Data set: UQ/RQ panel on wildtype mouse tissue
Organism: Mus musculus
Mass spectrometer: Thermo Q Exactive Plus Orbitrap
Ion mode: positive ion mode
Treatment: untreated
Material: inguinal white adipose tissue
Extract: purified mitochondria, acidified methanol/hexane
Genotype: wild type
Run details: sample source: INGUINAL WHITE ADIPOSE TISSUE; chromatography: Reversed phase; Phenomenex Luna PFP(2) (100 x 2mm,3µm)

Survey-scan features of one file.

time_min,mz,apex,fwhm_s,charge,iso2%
0.50,671.228,2.2e5,1,-,-
0.50,858.806,1.6e5,0,1,-
0.50,922.355,1.6e5,1,-,-
0.50,882.350,1.1e5,1,-,-
0.50,904.335,1.1e5,1,-,-
0.50,940.347,1.1e5,0,1,-
0.50,910.306,9.0e4,1,-,-
0.50,995.355,8.3e4,1,-,-
0.50,768.241,8.1e4,1,-,-
0.50,899.337,3.4e6,1,1,27
0.50,815.303,9.5e5,1,2,-
0.50,931.271,6.5e5,1,1,-
0.50,696.755,5.0e5,1,1,-
0.50,896.331,4.2e5,1,2,-
0.50,683.224,2.3e5,1,-,-
0.50,891.842,1.8e5,1,2,-
0.50,688.275,1.5e5,1,-,-
0.50,943.351,1.3e5,1,2,-
0.50,637.201,1.2e5,1,-,-
0.50,833.298,1.1e5,1,-,-
0.50,688.767,1.1e5,1,-,-
0.50,889.347,1.0e5,1,2,-
0.50,921.342,1.0e5,1,-,-
0.50,818.809,9.8e4,0,-,-
0.50,668.237,9.7e4,2,-,-
0.50,898.328,9.6e4,1,-,-
0.50,666.721,8.6e4,1,-,-
0.50,769.788,7.9e4,1,-,-
0.50,639.257,2.8e7,1,1,15
0.50,737.284,1.6e7,2,1,21
0.50,981.372,3.3e5,1,1,26
0.50,810.316,3.2e5,1,2,-
0.50,934.848,2.0e5,1,2,-
0.50,639.034,2.0e5,1,1,-
0.50,807.320,1.6e5,1,2,-
0.50,844.279,1.3e5,2,-,-
0.50,981.873,1.2e5,1,2,-
0.50,737.011,1.2e5,2,-,-
0.50,756.254,1.2e5,3,-,-
0.50,737.558,1.0e5,2,-,-
0.50,862.816,9.7e4,1,1,-
0.50,952.353,9.1e4,1,-,-
0.50,993.349,9.0e4,2,-,-
0.50,937.359,8.9e4,1,2,-
0.50,785.262,8.9e4,1,-,-
0.50,817.806,8.9e4,1,-,-
0.50,920.863,8.8e4,1,-,-
0.50,737.504,8.6e4,2,-,-
0.50,839.828,8.5e4,1,-,-
0.50,786.268,8.2e4,1,2,-
0.50,929.367,2.5e5,1,2,-
0.50,877.836,2.5e5,1,1,-
0.50,958.387,2.4e5,1,2,-
0.50,729.291,2.2e5,1,-,-
0.50,926.368,1.9e5,1,2,-
0.50,639.480,1.7e5,1,-,-
0.50,704.245,1.6e5,1,2,-
0.50,900.853,1.5e5,1,-,-
0.50,729.790,9.0e4,1,-,-
0.51,877.355,7.4e6,1,1,24
0.51,996.404,5.3e5,1,2,-
0.51,967.387,5.1e5,1,2,-
0.51,848.341,3.3e5,1,2,-
0.51,938.371,2.5e5,1,2,-
0.51,748.264,1.4e5,2,-,-
0.51,823.786,8.1e4,1,1,-
0.51,928.358,8.1e4,1,-,-
0.51,915.381,1.3e6,1,2,-
0.51,796.329,4.3e5,1,2,-
0.51,843.282,3.7e5,2,-,-
0.51,819.318,3.0e5,2,1,-
0.51,726.287,2.8e5,2,-,-
0.51,715.801,1.4e5,1,1,-
0.51,819.825,1.3e5,1,2,-
0.51,636.328,9.3e4,2,-,-
0.51,779.290,7.8e4,2,-,-
0.51,715.303,4.3e7,1,1,20
0.51,953.401,1.8e7,1,1,29
0.51,834.352,2.5e6,1,2,-
0.51,886.360,7.0e5,1,2,-
0.51,964.384,6.5e5,2,2,-
0.51,715.041,2.9e5,1,-,-
0.51,715.512,2.5e5,1,-,-
0.51,919.319,1.5e5,2,-,-
0.51,767.816,1.3e5,1,2,-
0.51,966.883,1.0e5,1,-,-
0.51,715.641,9.4e4,1,-,-
0.51,942.346,8.4e4,1,-,-
0.51,953.902,3.3e6,1,1,13
0.51,623.213,7.3e5,1,2,-
0.51,715.564,2.9e5,1,1,-
0.51,980.369,1.9e5,2,-,-
0.51,608.742,1.4e5,2,-,-
0.51,667.733,1.2e5,2,-,-
0.51,861.320,1.2e5,2,2,-
0.51,618.732,1.0e5,2,2,-
0.51,743.767,9.0e4,2,-,-
0.51,714.966,8.8e4,1,-,-
0.51,715.097,2.2e5,1,-,-
0.51,861.313,1.5e5,1,2,-
0.51,675.229,8.3e4,2,2,-
0.52,965.390,4.9e5,1,2,-
0.52,845.346,4.5e5,1,2,-
0.52,742.265,4.5e5,1,2,-
0.52,735.776,4.3e5,2,1,-
0.52,846.843,2.3e5,1,-,-
0.52,767.319,1.8e5,1,1,-
0.52,980.854,1.0e5,1,-,-
0.52,625.205,9.4e4,2,-,-
0.52,734.276,1.8e6,2,2,-
0.52,972.374,2.9e5,2,2,-
0.52,727.288,2.7e5,1,2,-
0.52,726.787,1.9e5,2,-,-
0.52,897.358,8.3e4,1,-,-
0.52,975.383,6.4e6,2,1,31
0.52,853.327,5.3e5,2,2,-
0.52,607.244,2.7e5,2,2,-
0.52,856.841,1.1e5,2,2,-
0.52,736.278,2.5e5,2,2,-
0.52,769.221,2.6e6,2,1,38
0.52,615.228,1.2e6,2,2,-
0.52,991.356,2.3e5,2,1,-
0.52,759.268,1.6e5,2,-,-
0.52,855.336,1.5e5,2,-,-
0.52,997.371,8.6e4,1,-,-
0.53,773.217,4.0e5,2,1,25
0.53,737.784,2.3e5,2,1,-
0.53,767.219,1.9e5,2,-,-
0.53,618.234,1.8e5,2,-,-
0.53,856.340,1.7e5,2,1,-
0.53,891.352,1.1e5,1,-,-
0.53,619.156,1.0e5,2,-,-
0.53,753.252,1.3e6,3,1,23
0.53,653.249,1.4e5,1,1,16
0.53,635.140,8.7e4,2,1,-
0.53,603.205,1.4e6,1,1,12
0.53,617.223,4.3e5,1,-,-
0.53,765.257,3.1e5,1,1,-
0.53,747.249,1.7e5,1,-,-
0.53,757.256,1.1e5,2,-,-
0.53,791.201,1.0e5,1,-,-
0.54,760.331,1.3e6,1,1,17
0.54,922.385,5.7e5,1,1,21
0.54,998.432,3.6e5,1,1,-
0.54,702.270,9.8e4,1,-,-
0.54,671.117,8.9e4,1,-,-
0.54,828.318,8.8e4,1,-,-
0.54,684.286,6.9e6,1,1,12
0.54,846.338,1.5e6,1,1,17
0.54,932.348,2.6e5,1,1,-
0.54,752.282,1.2e5,1,-,-
0.54,676.299,1.1e5,1,-,-
0.54,608.241,6.9e6,1,1,7
0.54,770.294,1.4e6,1,1,-
0.54,706.270,7.9e5,1,1,17
0.54,788.305,3.4e5,1,1,11
0.54,868.328,1.6e5,1,1,-
0.54,950.356,1.4e5,1,1,20
0.54,655.146,1.2e5,2,1,55
0.54,774.173,1.1e5,1,-,-
0.54,622.257,9.6e4,1,-,-
0.54,722.237,9.2e4,1,-,-
0.54,782.321,7.8e4,1,-,-
0.54,630.224,8.7e5,1,1,-
0.54,626.257,2.8e5,3,-,-
0.54,612.128,2.3e5,1,-,-
0.54,891.369,1.5e5,1,-,-
0.54,614.126,1.2e5,1,1,22
0.55,728.251,2.0e5,1,-,-
0.55,689.211,1.2e5,3,1,-
0.55,700.173,1.0e5,1,1,34
0.55,641.175,9.6e4,1,1,43
0.55,625.188,1.3e5,2,-,-
0.55,648.238,8.3e4,1,-,-
0.70,623.368,1.3e5,2,1,10
0.88,768.539,3.2e6,1,1,13
0.88,623.321,1.1e6,2,1,40
0.88,751.513,9.7e5,1,1,14
0.88,773.494,6.8e5,2,1,14
0.88,796.567,1.9e5,2,1,16
0.89,789.469,9.5e4,2,-,-
0.91,708.495,9.9e4,3,1,13
0.96,620.438,1.3e5,2,1,-
1.02,644.496,7.7e4,4,1,-
1.05,600.469,9.0e4,3,1,-
1.16,658.511,9.4e4,3,1,14
1.21,614.485,1.7e5,3,1,-
3.91,786.603,1.5e5,12,1,-
3.91,760.586,1.3e5,12,1,-
3.91,928.776,1.3e5,14,1,18
3.91,872.718,8.8e4,12,1,24
3.91,788.620,8.5e4,21,1,-
4.03,752.559,1.3e5,14,-,-
4.07,675.676,8.5e4,2,1,-
4.09,628.197,7.7e5,2,1,45
4.09,634.454,1.0e5,15,-,-
4.10,812.508,2.4e5,7,1,19
4.10,817.462,9.0e4,9,-,-
4.12,648.389,3.7e5,2,1,-
4.12,676.417,1.3e5,4,-,-
4.13,614.480,8.2e4,20,-,-
4.15,672.525,1.2e5,14,1,-
4.15,716.554,8.2e4,17,-,-
4.15,688.521,7.7e4,12,1,-
4.16,871.544,1.3e5,2,-,-
4.16,628.500,1.3e5,16,-,-
4.16,620.437,1.2e5,20,1,-
4.16,642.511,1.1e5,13,-,-
4.16,678.482,1.1e5,18,1,-
4.16,722.508,9.7e4,15,-,-
4.16,612.506,7.8e4,16,1,-
4.20,631.362,1.0e5,5,-,-
4.21,934.567,1.3e5,6,1,-
4.22,632.987,1.6e5,12,-,-
4.22,856.521,1.1e5,9,1,21
4.22,677.506,1.1e5,9,2,-
4.22,619.458,8.1e4,12,-,-
4.23,632.395,1.5e6,2,1,-
4.23,615.369,1.1e6,2,1,10
4.23,702.215,9.1e5,3,1,54
4.23,680.479,1.6e5,15,1,-
4.23,706.522,1.3e5,12,2,-
4.23,648.480,1.1e5,10,-,-
4.23,603.967,1.1e5,14,-,-
4.24,607.391,6.9e5,2,1,-
4.24,691.534,1.3e5,9,-,-
4.24,674.518,1.2e5,4,-,-
4.24,764.562,1.0e5,12,2,-
4.24,735.549,9.9e4,10,2,-
4.25,641.367,1.7e5,36,-,-
4.25,603.454,1.6e5,12,1,-
4.25,685.388,1.4e5,12,-,-
4.26,661.510,2.7e5,9,2,-
4.26,632.485,2.1e5,13,-,-
4.26,623.386,1.3e5,2,-,-
4.27,729.418,1.0e5,47,-,-
4.29,962.633,2.2e5,4,1,-
4.30,656.515,1.1e5,6,1,-
4.30,633.492,8.8e4,13,-,-
4.31,682.455,6.3e5,2,-,-
4.31,710.488,4.7e5,2,1,-
4.31,690.528,2.9e5,10,2,-
4.31,615.369,2.8e5,4,1,-
4.31,608.556,8.3e4,2,1,-
4.32,647.422,6.3e5,2,1,-
4.32,619.411,5.6e5,4,-,-
4.32,741.493,1.0e5,3,-,-
4.32,621.429,7.8e4,6,-,-
4.33,695.444,1.2e6,2,-,-
4.33,712.470,9.2e5,2,1,13
4.33,740.500,6.1e5,2,-,-
4.33,719.548,3.1e5,9,2,-
4.34,697.476,1.1e6,3,-,-
4.34,748.569,2.9e5,9,2,-
4.34,717.421,2.8e5,3,-,-
4.34,685.402,1.3e5,17,-,-
4.36,679.450,7.0e6,2,1,12
4.36,724.507,1.9e6,2,1,15
4.36,701.428,1.1e6,2,-,-
4.36,776.233,8.0e5,2,1,61
4.36,777.591,2.6e5,7,2,-
4.36,806.610,2.2e5,7,2,-
4.36,766.513,1.5e5,2,1,-
4.36,836.131,1.3e5,7,2,-
4.39,711.439,1.7e5,2,-,-
4.39,835.633,1.5e5,7,1,-
4.39,773.589,1.1e5,4,1,26
4.39,864.652,9.7e4,9,2,-
4.39,893.697,9.4e4,10,-,-
4.42,627.420,9.8e4,2,-,-
4.43,710.452,3.3e5,3,1,-
4.43,754.508,1.1e5,4,-,-
4.44,647.424,4.7e6,2,1,-
4.44,726.485,1.1e6,2,1,-
4.44,703.411,5.9e5,2,1,-
4.44,623.387,3.9e5,2,1,15
4.44,755.511,1.1e5,2,-,-
4.45,649.404,3.0e6,2,1,10
4.45,694.460,7.8e5,2,1,-
4.45,671.384,4.1e5,2,1,-
4.45,722.493,2.9e5,3,1,-
4.46,666.429,2.9e5,4,1,-
4.46,800.493,2.3e5,2,1,-
4.48,636.580,9.6e4,4,1,-
4.49,639.383,3.3e5,3,1,-
4.50,850.253,4.7e5,4,-,-
4.50,738.486,4.2e5,4,1,-
4.50,851.254,4.2e5,3,1,44
4.50,721.460,3.1e5,2,-,-
4.50,743.441,1.1e5,4,-,-
4.50,637.402,1.1e5,2,-,-
4.51,712.470,8.4e5,2,1,-
4.51,695.447,3.5e5,3,-,-
4.51,740.498,2.8e5,2,-,-
4.51,717.426,1.7e5,3,1,-
4.51,766.521,1.4e5,2,-,-
4.51,888.636,1.4e5,4,1,-
4.51,768.523,1.0e5,2,-,-
4.52,634.547,1.4e5,3,-,-
4.52,757.622,1.1e5,5,-,-
4.52,835.581,9.9e4,4,-,-
4.52,688.532,8.2e4,6,-,-
4.53,962.771,2.9e5,2,1,37
4.53,830.637,1.9e5,4,1,-
4.53,629.374,1.6e5,3,-,-
4.53,686.556,1.6e5,5,1,-
4.53,967.723,1.4e5,2,-,-
4.53,744.572,1.2e5,4,1,-
4.53,691.513,1.1e5,4,-,-
4.53,680.609,1.0e5,7,1,-
4.54,607.393,2.9e6,3,1,-
4.54,624.419,1.3e6,2,-,-
4.54,652.451,9.3e5,3,1,-
4.54,643.482,4.4e5,2,1,-
4.54,680.478,4.0e5,3,-,-
4.54,936.752,3.9e5,3,1,-
4.54,665.459,1.7e5,4,-,-
4.54,605.376,1.6e5,2,1,-
4.54,941.707,1.6e5,3,1,-
4.54,700.569,1.5e5,7,1,-
4.54,758.585,1.4e5,2,-,-
4.54,772.604,1.1e5,4,1,44
4.54,714.593,1.0e5,4,-,-
4.54,744.453,9.4e4,5,-,-
4.54,752.664,8.5e4,6,1,59
4.54,787.614,8.5e4,4,-,-
4.54,715.597,8.1e4,5,-,-
4.54,804.627,8.1e4,4,-,-
4.54,911.729,7.9e4,6,1,-
4.54,897.740,7.8e4,17,-,-
4.55,631.494,5.3e5,2,1,-
4.55,641.472,3.8e5,2,-,-
4.55,659.528,2.4e5,3,-,-
4.55,792.638,1.2e5,2,-,-
4.55,705.520,8.4e4,6,-,-
4.57,679.450,5.6e5,2,-,-
4.57,696.474,4.9e5,4,1,-
4.57,724.508,4.2e5,2,-,-
4.57,623.388,2.8e5,2,-,-
4.57,621.408,2.3e5,4,1,-
4.57,638.436,1.0e5,4,-,-
4.58,678.474,9.2e4,12,-,-
4.59,647.460,3.0e6,2,1,11
4.59,692.517,4.6e5,4,1,-
4.59,669.439,1.6e5,2,1,16
4.59,604.546,9.4e4,4,-,-
4.59,721.544,8.6e4,2,-,-
4.60,786.615,9.9e4,6,1,-
4.60,961.799,9.8e4,4,1,-
4.60,960.775,9.0e4,4,-,-
4.61,603.532,1.3e5,7,-,-
4.61,662.602,9.8e4,3,-,-
4.62,741.459,1.1e5,2,1,-
4.63,719.538,8.8e4,4,-,-
4.63,720.652,8.1e4,2,-,-
4.63,615.496,7.7e4,4,-,-
4.64,916.746,1.3e5,3,-,-
4.64,778.688,8.1e4,4,-,-
4.65,732.495,2.4e5,2,-,-
4.65,906.712,1.3e5,11,-,-
4.65,618.569,1.2e5,4,-,-
4.65,924.271,9.8e4,4,1,77
4.65,861.623,9.3e4,2,-,-
4.66,724.505,2.6e5,4,1,-
4.66,696.473,1.8e5,4,-,-
4.66,892.691,1.4e5,6,-,-
4.66,625.478,1.2e5,3,1,-
4.66,774.557,1.1e5,7,-,-
4.66,872.721,8.3e4,4,-,-
4.67,623.386,1.5e6,3,1,10
4.67,798.369,2.0e5,5,-,-
4.68,706.499,1.1e5,7,-,-
4.68,775.556,1.1e5,9,1,-
4.69,736.542,6.6e6,5,1,14
4.69,750.521,1.3e6,8,1,24
4.69,763.560,3.7e5,7,1,-
4.69,663.887,1.2e5,5,-,-
4.69,708.251,8.7e4,6,-,-
4.69,663.958,8.2e4,5,-,-
4.69,721.504,8.1e4,8,-,-
4.69,633.409,8.0e4,3,-,-
4.69,691.422,7.7e4,4,-,-
4.70,663.454,1.4e8,4,1,11
4.70,680.479,3.3e7,5,1,11
4.70,708.510,1.2e7,7,1,13
4.70,685.434,8.0e6,4,1,12
4.70,607.391,5.2e6,4,1,10
4.70,701.408,4.9e6,4,1,18
4.70,726.461,1.8e6,3,1,13
4.70,663.220,9.7e5,4,1,-
4.70,663.688,9.2e5,4,1,-
4.70,792.602,7.5e5,5,1,20
4.70,731.490,5.9e5,9,-,-
4.70,732.940,5.0e5,4,2,-
4.70,663.154,3.5e5,4,1,-
4.70,663.756,2.9e5,5,1,-
4.70,704.402,2.6e5,4,-,-
4.70,680.234,2.0e5,5,1,-
4.70,680.724,1.8e5,5,1,-
4.70,663.822,1.6e5,3,3,-
